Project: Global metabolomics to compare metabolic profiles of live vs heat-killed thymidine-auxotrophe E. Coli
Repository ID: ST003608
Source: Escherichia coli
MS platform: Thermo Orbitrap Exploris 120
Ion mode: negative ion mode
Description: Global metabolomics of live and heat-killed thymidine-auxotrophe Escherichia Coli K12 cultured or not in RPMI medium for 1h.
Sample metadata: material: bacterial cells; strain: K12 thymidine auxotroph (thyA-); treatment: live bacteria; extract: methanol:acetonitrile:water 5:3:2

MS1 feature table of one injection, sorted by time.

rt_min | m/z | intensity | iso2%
3.73 | 266.804 | 4.7e5 | -
3.73 | 195.906 | 3.4e5 | -
3.73 | 272.795 | 2.0e5 | -
3.73 | 170.046 | 1.3e5 | -
3.73 | 192.911 | 1.3e5 | -
3.73 | 286.772 | 1.3e5 | -
3.73 | 565.227 | 1.3e5 | -
3.73 | 159.066 | 1.1e5 | -
3.73 | 212.104 | 1.0e5 | -
3.73 | 217.108 | 9.4e4 | -
3.73 | 342.733 | 9.4e4 | -
3.73 | 189.077 | 8.9e4 | -
3.73 | 211.127 | 7.5e4 | -
3.73 | 205.109 | 7.5e4 | -
3.73 | 131.035 | 7.3e4 | -
3.74 | 256.236 | 4.7e5 | -
3.74 | 162.842 | 4.5e5 | -
3.74 | 122.072 | 2.9e5 | -
3.74 | 210.931 | 2.6e5 | -
3.74 | 163.840 | 2.6e5 | -
3.74 | 328.757 | 1.9e5 | -
3.74 | 386.715 | 1.6e5 | -
3.74 | 204.051 | 1.1e5 | -
3.74 | 388.712 | 1.1e5 | -
3.74 | 228.125 | 9.7e4 | -
3.74 | 201.113 | 9.1e4 | -
3.74 | 168.832 | 8.3e4 | -
3.74 | 551.198 | 8.0e4 | -
3.74 | 217.072 | 7.6e4 | -
3.74 | 601.323 | 6.2e4 | -
3.74 | 164.840 | 3.8e5 | -
3.74 | 165.837 | 2.8e5 | -
3.74 | 326.760 | 2.6e5 | -
3.74 | 316.890 | 1.7e5 | -
3.74 | 444.674 | 1.7e5 | -
3.74 | 223.020 | 1.5e5 | -
3.74 | 324.763 | 1.4e5 | -
3.74 | 384.718 | 1.4e5 | -
3.74 | 502.633 | 1.4e5 | -
3.74 | 442.677 | 1.4e5 | -
3.74 | 460.648 | 1.2e5 | -
3.74 | 562.588 | 1.1e5 | -
3.74 | 197.901 | 1.0e5 | -
3.74 | 576.566 | 1.0e5 | -
3.74 | 500.636 | 9.9e4 | -
3.74 | 560.592 | 8.9e4 | -
3.74 | 400.692 | 7.0e4 | -
3.75 | 256.922 | 5.5e5 | -
3.75 | 354.861 | 4.6e5 | -
3.75 | 298.878 | 4.4e5 | -
3.75 | 237.916 | 4.1e5 | -
3.75 | 254.927 | 4.0e5 | -
3.75 | 156.991 | 2.9e5 | -
3.75 | 516.956 | 2.9e5 | 56
3.75 | 291.903 | 2.6e5 | -
3.75 | 239.911 | 2.6e5 | -
3.75 | 294.896 | 2.4e5 | -
3.75 | 356.858 | 2.2e5 | -
3.75 | 272.893 | 2.1e5 | -
3.75 | 274.889 | 2.1e5 | -
3.75 | 212.926 | 2.0e5 | -
3.75 | 293.899 | 1.7e5 | -
3.75 | 145.051 | 1.3e5 | -
3.75 | 166.835 | 1.3e5 | -
3.75 | 446.671 | 1.2e5 | -
3.75 | 234.976 | 1.1e5 | -
3.75 | 504.630 | 9.9e4 | -
3.75 | 458.651 | 7.8e4 | -
3.75 | 229.144 | 6.8e4 | -
3.75 | 95.025 | 6.7e4 | -
3.75 | 241.941 | 6.6e4 | -
3.75 | 202.946 | 6.3e4 | -
3.75 | 162.931 | 6.3e4 | -
3.75 | 179.944 | 6.6e5 | -
3.75 | 216.919 | 5.2e5 | -
3.75 | 201.893 | 3.9e5 | -
3.75 | 132.953 | 3.1e5 | -
3.75 | 215.921 | 1.3e5 | -
3.76 | 339.012 | 3.2e5 | -
3.76 | 138.890 | 3.0e5 | -
3.76 | 404.208 | 2.7e5 | -
3.76 | 117.019 | 2.0e5 | -
3.76 | 72.993 | 2.0e5 | -
3.76 | 182.937 | 1.6e5 | -
3.76 | 161.046 | 1.5e5 | -
3.76 | 341.009 | 1.2e5 | -
3.76 | 359.019 | 7.4e4 | -
3.76 | 488.809 | 6.8e5 | -
3.76 | 262.909 | 6.5e5 | -
3.76 | 486.813 | 6.0e5 | -
3.76 | 123.902 | 5.4e5 | -
3.76 | 123.969 | 5.0e5 | -
3.76 | 387.000 | 4.4e5 | -
3.76 | 124.966 | 3.7e5 | -
3.76 | 305.032 | 3.5e5 | -
3.76 | 240.077 | 3.5e5 | -
3.76 | 119.924 | 3.3e5 | -
3.76 | 324.872 | 3.2e5 | -
3.76 | 285.083 | 3.1e5 | -
3.76 | 260.914 | 3.1e5 | -
